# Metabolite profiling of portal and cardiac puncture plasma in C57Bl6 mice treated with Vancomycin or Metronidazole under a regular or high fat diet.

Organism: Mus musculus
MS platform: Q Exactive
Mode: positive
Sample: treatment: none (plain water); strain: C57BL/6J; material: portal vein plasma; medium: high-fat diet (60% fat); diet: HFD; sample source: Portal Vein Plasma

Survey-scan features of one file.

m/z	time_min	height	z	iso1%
246.168	1.77	8.6e5	-	-
357.224	1.77	7.4e5	-	-
311.182	1.77	6.4e5	-	-
295.188	1.77	4.4e5	-	-
249.147	1.77	2.9e5	-	-
102.091	1.77	2.3e5	-	-
123.116	1.77	2.1e5	-	-
424.199	1.77	1.7e5	-	-
330.224	1.77	1.7e5	-	-
329.147	1.77	1.3e6	1	25
315.178	1.77	1.1e6	1	18
232.153	1.77	1.1e6	-	-
357.261	1.77	1.0e6	1	22
358.219	1.77	9.8e5	-	-
119.085	1.77	9.5e5	-	-
273.204	1.77	7.9e5	-	-
392.261	1.77	7.7e5	1	20
375.271	1.77	7.5e5	-	-
274.199	1.77	5.7e5	-	-
203.127	1.77	4.4e5	-	-
397.219	1.77	4.1e5	-	-
306.225	1.77	4.0e5	-	-
210.148	1.77	3.9e5	-	-
284.184	1.77	3.3e5	-	-
341.230	1.77	3.0e5	-	-
402.208	1.77	2.9e5	-	-
314.202	1.77	2.8e5	-	-
387.235	1.77	2.5e5	-	-
290.157	1.77	2.2e5	-	-
101.059	1.77	2.2e5	-	-
210.111	1.77	2.2e5	-	-
293.172	1.77	2.0e5	-	-
279.193	1.77	1.9e5	-	-
307.188	1.77	1.6e5	-	-
390.209	1.78	1.8e6	1	22
469.238	1.78	1.7e6	1	29
350.215	1.78	1.1e6	1	22
318.189	1.78	1.1e6	1	19
258.169	1.78	6.7e5	-	-
301.162	1.78	6.6e5	-	-
327.214	1.78	6.5e5	-	-
272.184	1.78	6.3e5	-	-
364.194	1.78	6.3e5	-	-
287.147	1.78	6.3e5	-	-
409.181	1.78	5.4e5	-	-
641.255	1.78	4.7e5	-	-
631.235	1.78	4.6e5	-	-
185.127	1.78	3.9e5	-	-
193.121	1.78	3.7e5	-	-
347.167	1.78	3.5e5	-	-
79.021	1.78	3.5e5	-	-
216.158	1.78	3.4e5	-	-
115.075	1.78	2.5e5	-	-
510.220	1.78	2.3e5	-	-
304.246	1.78	1.9e5	-	-
383.165	1.78	1.6e5	-	-
218.137	1.78	1.7e6	1	14
155.106	1.78	1.2e6	-	-
406.313	1.78	7.9e5	-	-
364.230	1.78	5.8e5	-	-
230.174	1.78	1.8e5	-	-
376.193	1.79	9.2e5	-	-
228.158	1.79	7.7e5	-	-
97.101	1.79	6.0e5	-	-
365.191	1.79	3.2e5	-	-
219.100	1.79	2.7e5	-	-
283.173	1.79	2.5e5	-	-
331.126	1.79	2.4e5	-	-
303.287	1.79	2.1e5	-	-
399.248	1.79	1.8e6	1	18
260.192	1.79	1.3e6	-	-
320.241	1.79	9.2e5	-	-
423.196	1.79	8.1e5	-	-
237.111	1.79	6.9e5	-	-
109.101	1.79	6.4e5	-	-
378.246	1.79	5.0e5	-	-
344.204	1.79	4.6e5	-	-
143.106	1.79	4.3e5	-	-
538.516	1.79	3.3e5	-	-
395.165	1.79	3.0e5	-	-
336.199	1.79	2.8e5	-	-
350.178	1.79	2.2e5	-	-
239.163	1.80	2.3e6	1	16
455.222	1.80	1.1e6	1	23
254.137	1.80	8.3e5	-	-
221.152	1.80	6.3e5	-	-
313.139	1.80	4.8e5	-	-
133.100	1.80	3.8e5	-	-
423.211	1.80	3.7e5	-	-
207.137	1.80	3.6e5	-	-
83.085	1.80	3.6e5	-	-
370.105	1.80	3.4e5	-	-
181.121	1.80	3.1e5	-	-
473.271	1.80	2.8e5	-	-
282.168	1.80	2.6e5	-	-
491.282	1.80	2.2e5	-	-
381.149	1.80	1.9e5	-	-
401.214	1.80	2.4e6	1	22
419.225	1.80	7.8e5	-	-
270.168	1.80	5.9e5	-	-
107.085	1.80	5.3e5	-	-
146.059	1.80	4.2e5	-	-
122.059	1.80	4.2e5	-	-
132.044	1.80	3.8e5	-	-
359.240	1.80	3.2e5	-	-
389.168	1.80	2.9e5	-	-
348.162	1.80	2.7e5	-	-
387.199	1.80	1.9e6	1	23
422.235	1.80	1.8e6	1	21
269.127	1.80	1.6e6	1	19
256.153	1.80	1.5e6	1	27
441.206	1.80	1.0e6	1	12
329.193	1.80	9.9e5	1	27
375.152	1.80	9.7e5	1	23
225.147	1.80	9.6e5	-	-
323.180	1.80	6.8e5	-	-
126.099	1.80	4.3e5	-	-
330.188	1.80	4.3e5	-	-
357.142	1.80	3.5e5	-	-
381.214	1.80	3.1e5	-	-
83.060	1.80	2.9e5	-	-
508.204	1.80	2.2e5	-	-
83.616	1.80	1.7e5	-	-
135.080	1.81	2.4e6	1	14
222.057	1.81	1.4e6	-	-
157.085	1.81	1.3e6	-	-
299.183	1.81	1.1e6	1	18
260.184	1.81	9.4e5	-	-
295.115	1.81	7.4e5	-	-
309.165	1.81	7.0e5	-	-
281.172	1.81	6.5e5	-	-
427.191	1.81	5.9e5	-	-
268.153	1.81	4.3e5	-	-
508.309	1.81	4.2e5	-	-
221.116	1.81	3.4e5	-	-
262.199	1.81	2.9e5	-	-
322.183	1.81	2.7e5	-	-
218.116	1.81	2.6e5	-	-
711.365	1.81	2.5e5	-	-
160.091	1.81	2.3e5	-	-
263.126	1.81	2.2e5	-	-
212.019	1.81	2.5e6	1	11
460.266	1.81	2.2e6	-	-
437.190	1.81	2.0e6	1	31
223.131	1.81	1.1e6	1	22
285.092	1.81	9.6e5	-	-
283.150	1.81	9.3e5	-	-
397.198	1.81	7.4e5	1	33
453.164	1.81	5.3e5	1	41
111.020	1.81	4.1e5	-	-
217.103	1.81	2.7e5	-	-
240.122	1.81	2.6e5	-	-
278.194	1.82	1.1e6	-	-
198.184	1.82	9.6e5	-	-
267.157	1.82	7.7e5	-	-
369.222	1.82	4.4e5	-	-
175.096	1.82	4.2e5	-	-
251.126	1.82	3.8e5	-	-
316.173	1.82	2.5e5	-	-
373.219	1.82	2.4e5	-	-
405.163	1.82	2.0e5	-	-
675.670	1.82	1.8e5	-	-
208.168	1.82	7.9e5	-	-
227.163	1.82	6.9e5	-	-
131.533	1.82	3.6e5	-	-
310.169	1.82	2.1e5	-	-
151.074	1.83	1.5e6	-	-
245.173	1.83	1.3e6	1	22
136.021	1.83	6.9e5	-	-
285.121	1.83	3.6e5	-	-
202.143	1.83	3.6e5	-	-
270.138	1.83	3.1e5	-	-
408.307	1.83	2.7e5	-	-
272.220	1.83	2.0e5	-	-
111.080	1.83	1.9e5	-	-
378.282	1.83	1.8e6	1	19
373.183	1.83	1.0e6	-	-
209.152	1.83	7.4e5	-	-
214.151	1.83	6.2e5	-	-
265.142	1.83	3.4e5	-	-
214.142	1.83	3.3e5	-	-
73.264	1.83	3.3e5	-	-
340.346	1.83	3.2e5	-	-
78.802	1.83	2.7e5	-	-
173.131	1.83	2.2e5	-	-
223.095	1.83	2.0e5	-	-
408.220	1.84	9.5e5	-	-
286.163	1.84	8.5e5	-	-
293.133	1.84	7.2e5	-	-
413.175	1.84	3.6e5	-	-
611.244	1.84	3.5e5	-	-
209.176	1.84	3.5e5	-	-
211.168	1.84	3.5e5	-	-
191.142	1.84	3.1e5	-	-
371.180	1.84	2.8e5	-	-
83.084	1.84	2.5e5	-	-
187.125	1.84	2.3e5	-	-
269.134	1.84	2.5e6	-	-
313.198	1.84	1.3e6	-	-
387.190	1.84	1.2e6	1	32
311.123	1.84	4.6e5	-	-
234.132	1.84	3.5e5	-	-
480.277	1.84	2.9e5	-	-
279.193	1.84	2.1e5	-	-
253.142	1.84	2.3e6	1	20
231.158	1.84	1.5e6	1	15
445.240	1.84	5.5e5	-	-
361.219	1.84	4.3e5	-	-
462.274	1.84	3.9e5	-	-
302.157	1.84	2.6e5	-	-
302.194	1.84	2.4e5	-	-
387.177	1.85	1.6e6	1	24
211.132	1.85	1.0e6	-	-
81.069	1.85	5.5e5	-	-
189.130	1.85	4.3e5	-	-
143.069	1.85	3.0e5	-	-
149.095	1.85	2.3e5	-	-
254.210	1.85	2.2e5	-	-
416.233	1.85	2.0e5	-	-
283.188	1.85	1.6e6	-	-
404.204	1.85	1.3e6	1	43
176.070	1.85	9.2e5	-	-
331.209	1.85	6.1e5	-	-
299.136	1.85	3.0e5	-	-
640.373	1.85	2.7e5	-	-
286.199	1.85	2.3e5	-	-
242.137	1.86	1.7e6	-	-
239.126	1.86	1.1e6	-	-
179.106	1.86	6.7e5	-	-
248.184	1.86	5.2e5	-	-
346.256	1.86	4.7e5	-	-
151.111	1.86	3.8e5	-	-
317.193	1.86	3.3e5	-	-
277.141	1.86	2.9e5	-	-
326.119	1.86	2.4e5	-	-
284.292	1.86	2.2e5	-	-
420.220	1.86	2.1e5	-	-
153.090	1.86	2.1e6	-	-
336.235	1.86	1.9e6	1	18
341.191	1.86	1.5e6	1	19
197.116	1.86	1.2e6	-	-
81.069	1.86	8.3e5	-	-
192.137	1.86	7.1e5	-	-
359.167	1.86	6.8e5	-	-
240.085	1.86	5.0e5	-	-
207.100	1.86	3.4e5	-	-
345.152	1.86	3.2e5	-	-
392.370	1.86	2.0e5	-	-
478.194	1.87	1.0e6	1	32
137.095	1.87	7.8e5	-	-
250.163	1.87	6.1e5	-	-
394.204	1.87	5.8e5	-	-
378.355	1.87	5.7e5	-	-
111.043	1.87	5.3e5	-	-
129.054	1.87	4.4e5	-	-
380.189	1.87	3.5e5	-	-
284.192	1.87	3.5e5	-	-
501.303	1.87	3.2e5	-	-
365.343	1.87	2.9e5	-	-
452.245	1.87	2.0e5	-	-
374.140	1.87	2.1e6	-	-
304.209	1.87	1.9e6	1	22
163.074	1.87	5.7e5	-	-
364.266	1.87	4.5e5	-	-
332.241	1.87	4.0e5	-	-
221.077	1.87	3.9e5	-	-
429.281	1.87	3.1e5	-	-
237.990	1.87	3.0e5	-	-
147.064	1.87	2.7e5	-	-
356.130	1.87	2.3e5	-	-
399.160	1.87	2.1e5	-	-
538.215	1.87	2.0e5	-	-
279.017	1.88	2.1e6	-	-
137.059	1.88	1.9e6	-	-
325.116	1.88	8.7e5	-	-
127.075	1.88	6.4e5	-	-
228.122	1.88	5.7e5	-	-
375.153	1.88	5.6e5	-	-
354.334	1.88	5.5e5	-	-
255.119	1.88	5.2e5	-	-
109.064	1.88	3.9e5	-	-
157.121	1.88	3.4e5	-	-
85.027	1.88	2.7e5	-	-
359.157	1.88	2.3e5	-	-
419.142	1.88	2.1e5	-	-
198.120	1.88	2.1e5	-	-
415.266	1.88	1.8e5	-	-
248.147	1.88	1.8e6	-	-
364.339	1.88	1.3e6	-	-
310.059	1.88	7.6e5	-	-
191.163	1.88	4.6e5	-	-
251.162	1.88	4.5e5	-	-
441.245	1.88	3.7e5	-	-
95.049	1.88	2.8e5	-	-
205.121	1.88	2.8e5	-	-
145.049	1.88	2.8e5	-	-
473.271	1.88	2.4e5	-	-
154.093	1.88	2.3e5	-	-
174.111	1.88	2.2e5	-	-
113.059	1.88	1.7e6	-	-
183.101	1.88	1.0e6	-	-
256.116	1.88	1.0e6	-	-
350.324	1.88	9.0e5	1	29
226.106	1.88	5.3e5	-	-
282.028	1.88	5.0e5	-	-
347.313	1.88	4.9e5	-	-
333.297	1.88	4.3e5	-	-
214.106	1.88	4.0e5	-	-
459.255	1.88	3.3e5	-	-
400.156	1.88	3.2e5	-	-
203.103	1.88	2.4e5	-	-
228.230	1.88	2.2e5	-	-
265.998	1.88	1.9e5	-	-
141.054	1.89	2.1e6	1	11
121.064	1.89	8.9e5	-	-
203.090	1.89	7.7e5	-	-
190.106	1.89	6.8e5	-	-
224.090	1.89	5.8e5	-	-
181.085	1.89	5.3e5	-	-
657.249	1.89	2.8e5	-	-
440.309	1.89	2.5e5	-	-
71.794	1.89	2.4e5	-	-
244.153	1.89	2.3e6	1	16
285.167	1.89	1.8e6	1	16
167.069	1.89	1.3e6	-	-
149.059	1.89	1.0e6	-	-
209.116	1.89	8.6e5	-	-
249.204	1.89	8.1e5	-	-
100.075	1.89	5.8e5	-	-
358.145	1.89	5.4e5	-	-
165.090	1.89	5.4e5	-	-
211.095	1.89	4.5e5	-	-
71.085	1.89	3.9e5	-	-
295.012	1.89	3.4e5	-	-
220.059	1.89	2.6e5	-	-
83.060	1.89	2.3e5	-	-
107.048	1.89	2.2e5	-	-
345.188	1.89	2.0e5	-	-
361.173	1.90	2.3e6	1	24
336.308	1.90	2.1e6	1	19
158.153	1.90	1.8e6	1	6
319.282	1.90	1.4e6	-	-
258.205	1.90	4.7e5	-	-
219.075	1.90	3.7e5	-	-
118.085	1.90	3.1e5	-	-
408.308	1.90	2.5e5	-	-
283.092	1.90	2.4e5	-	-
85.028	1.90	2.4e5	-	-
297.203	1.90	2.4e5	-	-
401.250	1.90	2.4e5	-	-
180.068	1.90	2.1e5	-	-
508.204	1.90	2.1e5	-	-
196.125	1.90	2.0e5	-	-
232.153	1.90	1.2e6	-	-
81.069	1.90	1.2e6	-	-
393.162	1.90	6.0e5	-	-
261.204	1.90	5.4e5	-	-
272.184	1.90	3.7e5	-	-
209.077	1.91	1.6e6	-	-
127.111	1.91	1.2e6	-	-
313.160	1.91	7.5e5	-	-
79.054	1.91	5.4e5	-	-
97.064	1.91	4.2e5	-	-
101.023	1.91	3.1e5	-	-
235.092	1.91	2.4e5	-	-
414.319	1.91	2.3e5	-	-
431.225	1.91	2.2e5	-	-
343.126	1.91	1.9e5	-	-
160.093	1.91	1.8e5	-	-
188.070	1.91	1.7e5	-	-
95.085	1.91	1.9e6	-	-
237.147	1.91	1.2e6	-	-
105.069	1.91	1.2e6	-	-
414.171	1.91	1.1e6	1	33
258.168	1.91	1.1e6	-	-
118.064	1.91	1.0e6	-	-
125.059	1.91	7.9e5	-	-
133.064	1.91	5.3e5	-	-
336.323	1.91	5.2e5	-	-
210.111	1.91	4.0e5	-	-
251.101	1.91	4.0e5	-	-
191.106	1.91	3.8e5	-	-
359.203	1.91	3.6e5	-	-
346.165	1.91	3.1e5	-	-
494.225	1.91	2.7e5	-	-
229.106	1.91	2.5e5	-	-
177.090	1.92	2.4e6	-	-
432.182	1.92	1.0e6	1	31
408.366	1.92	9.0e5	1	28
233.173	1.92	5.6e5	-	-
422.381	1.92	5.5e5	-	-
247.189	1.92	5.2e5	-	-
731.521	1.92	3.8e5	-	-
708.445	1.92	3.7e5	-	-
93.069	1.92	2.6e5	-	-
277.162	1.92	2.4e6	1	16
394.350	1.92	6.6e5	-	-
257.137	1.92	6.2e5	-	-
303.178	1.92	5.5e5	-	-
149.095	1.92	4.6e5	-	-
